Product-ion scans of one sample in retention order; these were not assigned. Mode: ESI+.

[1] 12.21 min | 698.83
158.96 ... 2087
226.95 ... 10000
262.17 ... 792
294.94 ... 931
362.93 ... 3425
430.92 ... 4775
443.26 ... 685
498.90 ... 2109
530.82 ... 760
566.89 ... 3191
634.88 ... 760
698.49 ... 1638
698.60 ... 621
698.98 ... 2590

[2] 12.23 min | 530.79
63.00 ... 412
158.96 ... 459
226.95 ... 1022
261.91 ... 403
328.89 ... 394
447.30 ... 394
462.18 ... 497
482.82 ... 422
491.33 ... 440
528.51 ... 384
528.55 ... 469
528.81 ... 440
530.53 ... 10000
530.60 ... 497

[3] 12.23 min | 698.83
226.56 ... 795
226.95 ... 10000
227.95 ... 1162
362.92 ... 2324
430.91 ... 6206
431.92 ... 1345
498.90 ... 1636
566.89 ... 2722
631.60 ... 917
634.88 ... 978
664.95 ... 872
696.64 ... 1254
698.49 ... 2708
698.99 ... 1835

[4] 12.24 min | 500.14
75.22 ... 454
152.42 ... 531
158.96 ... 792
223.45 ... 569
223.99 ... 540
226.95 ... 10000
232.90 ... 463
320.87 ... 704
362.92 ... 917
457.14 ... 492
496.57 ... 811
497.27 ... 782
497.58 ... 1631
500.52 ... 492

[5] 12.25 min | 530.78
95.09 ... 672
139.15 ... 535
226.95 ... 2825
258.28 ... 686
294.94 ... 686
319.50 ... 549
342.92 ... 549
383.35 ... 645
384.19 ... 535
395.72 ... 562
403.16 ... 576
527.41 ... 947
528.54 ... 782
530.53 ... 10000

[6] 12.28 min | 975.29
158.96 ... 1075
226.95 ... 10000
362.92 ... 3396
430.92 ... 3855
466.53 ... 2120
467.52 ... 1398
468.56 ... 1106
498.90 ... 3010
566.89 ... 1736
702.86 ... 3333
702.97 ... 1075
703.88 ... 1060
770.85 ... 1152
838.84 ... 2012

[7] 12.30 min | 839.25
158.96 ... 1555
226.95 ... 10000
362.93 ... 3638
430.91 ... 3882
431.92 ... 1180
498.90 ... 2128
566.89 ... 5757
567.89 ... 771
634.88 ... 2910
702.86 ... 4817
703.86 ... 882
770.85 ... 2040
837.55 ... 1356
837.61 ... 948

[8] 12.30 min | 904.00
226.95 ... 10000
294.94 ... 2500
362.92 ... 3471
503.24 ... 2847
521.27 ... 2274
537.25 ... 1962
538.26 ... 3541
539.25 ... 2984
565.24 ... 4061
566.25 ... 2048
607.25 ... 2898
625.26 ... 4669
634.88 ... 3436
885.55 ... 2691

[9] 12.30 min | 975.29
226.95 ... 10000
339.05 ... 1259
362.93 ... 8164
364.93 ... 1172
430.91 ... 2388
466.54 ... 2302
467.54 ... 1365
499.90 ... 1556
634.88 ... 1578
702.86 ... 3284
703.86 ... 1727
770.84 ... 1663
838.84 ... 4116
840.82 ... 1407

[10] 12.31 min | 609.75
206.01 ... 1177
226.95 ... 1232
282.31 ... 2188
294.94 ... 956
310.32 ... 1802
333.15 ... 1048
341.21 ... 2520
342.21 ... 1378
520.58 ... 1121
521.58 ... 1011
568.47 ... 1011
609.45 ... 10000
609.52 ... 1177
609.67 ... 1177

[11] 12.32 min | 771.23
158.96 ... 3982
226.95 ... 9863
294.94 ... 1450
362.92 ... 5908
430.91 ... 10000
431.92 ... 1874
498.90 ... 7236
499.90 ... 1409
566.89 ... 3884
568.89 ... 1313
634.88 ... 4255
702.86 ... 1833
703.89 ... 1149
771.48 ... 2900

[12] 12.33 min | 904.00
158.96 ... 4159
226.95 ... 10000
362.93 ... 4370
503.25 ... 3716
537.25 ... 3272
538.25 ... 4557
539.26 ... 3505
565.24 ... 4697
566.24 ... 3318
607.25 ... 4673
625.26 ... 5327
634.88 ... 3902
702.86 ... 4138
770.85 ... 3156

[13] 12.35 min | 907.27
158.96 ... 3113
226.95 ... 10000
362.92 ... 4839
430.91 ... 3506
498.90 ... 2384
538.25 ... 2776
539.26 ... 2900
607.25 ... 2242
625.26 ... 2278
626.27 ... 3042
634.88 ... 3486
702.86 ... 3879
903.56 ... 7739
904.57 ... 4983

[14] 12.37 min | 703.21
158.96 ... 1600
226.95 ... 3352
228.95 ... 567
294.94 ... 756
362.92 ... 3447
430.91 ... 10000
431.92 ... 1065
498.90 ... 3176
566.89 ... 1808
567.89 ... 927
634.88 ... 649
698.98 ... 876
701.39 ... 1367
703.55 ... 662

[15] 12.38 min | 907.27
226.95 ... 10000
362.93 ... 1342
430.92 ... 2095
498.90 ... 1212
537.24 ... 1177
538.25 ... 1506
539.25 ... 2177
565.25 ... 1976
566.89 ... 1400
634.88 ... 3235
702.86 ... 2329
770.85 ... 1212
903.56 ... 3047
904.57 ... 3577

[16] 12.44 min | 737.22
158.96 ... 1733
161.10 ... 956
200.94 ... 956
226.95 ... 10000
263.14 ... 1016
294.94 ... 1713
355.23 ... 1056
362.92 ... 2529
430.91 ... 4541
466.55 ... 1056
495.56 ... 976
568.91 ... 916
644.84 ... 1036
735.49 ... 3186

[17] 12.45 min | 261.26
66.26 ... 666
88.42 ... 802
150.97 ... 605
156.02 ... 651
188.98 ... 847
191.10 ... 605
208.35 ... 742
256.10 ... 529
259.10 ... 620
261.13 ... 10000

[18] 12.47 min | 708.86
226.95 ... 1321
439.20 ... 2781
440.20 ... 1171
495.27 ... 9946
496.27 ... 4409
551.33 ... 7144
552.33 ... 2844
607.40 ... 3057
608.39 ... 1289
663.46 ... 7681
664.46 ... 3196
665.46 ... 1171
705.51 ... 1353
708.51 ... 10000

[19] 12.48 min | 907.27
158.96 ... 1323
226.95 ... 10000
227.95 ... 1842
362.93 ... 3101
363.93 ... 1570
430.92 ... 1854
431.91 ... 986
447.90 ... 1012
566.90 ... 1271
634.87 ... 4111
702.86 ... 1946
770.86 ... 2166
903.56 ... 1893
904.56 ... 1362

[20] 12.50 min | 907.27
158.96 ... 2404
226.95 ... 10000
249.16 ... 1394
294.94 ... 1154
362.93 ... 2788
430.91 ... 2419
498.90 ... 1699
566.89 ... 2068
634.87 ... 3557
685.43 ... 1475
686.44 ... 1106
702.86 ... 2196
770.86 ... 4006
903.58 ... 1234

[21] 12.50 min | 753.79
226.95 ... 842
242.93 ... 562
685.44 ... 10000
685.54 ... 562
686.44 ... 4568
687.45 ... 2074
688.44 ... 831
709.38 ... 529
710.39 ... 594
711.39 ... 691
712.39 ... 1437
751.46 ... 831
751.52 ... 831
753.43 ... 2074

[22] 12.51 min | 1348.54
171.60 ... 381
226.95 ... 500
265.98 ... 381
430.92 ... 494
498.90 ... 506
566.88 ... 535
685.44 ... 10000
686.44 ... 4177
687.44 ... 1677
688.57 ... 309
703.47 ... 309
1013.28 ... 345
1330.43 ... 303
1348.90 ... 1267

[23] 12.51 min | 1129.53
226.95 ... 1104
268.96 ... 363
362.93 ... 355
396.89 ... 355
430.92 ... 591
454.86 ... 363
460.44 ... 386
466.53 ... 10000
467.54 ... 2185
468.54 ... 994
498.91 ... 426
670.17 ... 402
799.85 ... 355
976.81 ... 363

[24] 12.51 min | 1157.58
226.95 ... 716
362.93 ... 404
430.92 ... 581
494.57 ... 10000
495.57 ... 3416
495.63 ... 312
496.58 ... 814
498.90 ... 643
499.92 ... 367
634.88 ... 318
855.74 ... 373
942.24 ... 337

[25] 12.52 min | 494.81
146.18 ... 67
159.04 ... 271
227.06 ... 1449
242.40 ... 168
283.69 ... 63
295.08 ... 132
363.10 ... 453
425.23 ... 73
431.12 ... 113
454.01 ... 93
456.20 ... 89
493.23 ... 74
494.81 ... 10000
495.07 ... 68

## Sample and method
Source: Cyanobacteria
Acquired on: maXis
Study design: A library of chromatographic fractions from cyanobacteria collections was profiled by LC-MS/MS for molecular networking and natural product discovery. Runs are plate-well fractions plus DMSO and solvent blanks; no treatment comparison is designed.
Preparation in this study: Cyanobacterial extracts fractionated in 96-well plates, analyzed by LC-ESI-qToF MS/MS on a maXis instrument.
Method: LC-ESI-qToF MS/MS, maXis
Data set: Cyanobacteria
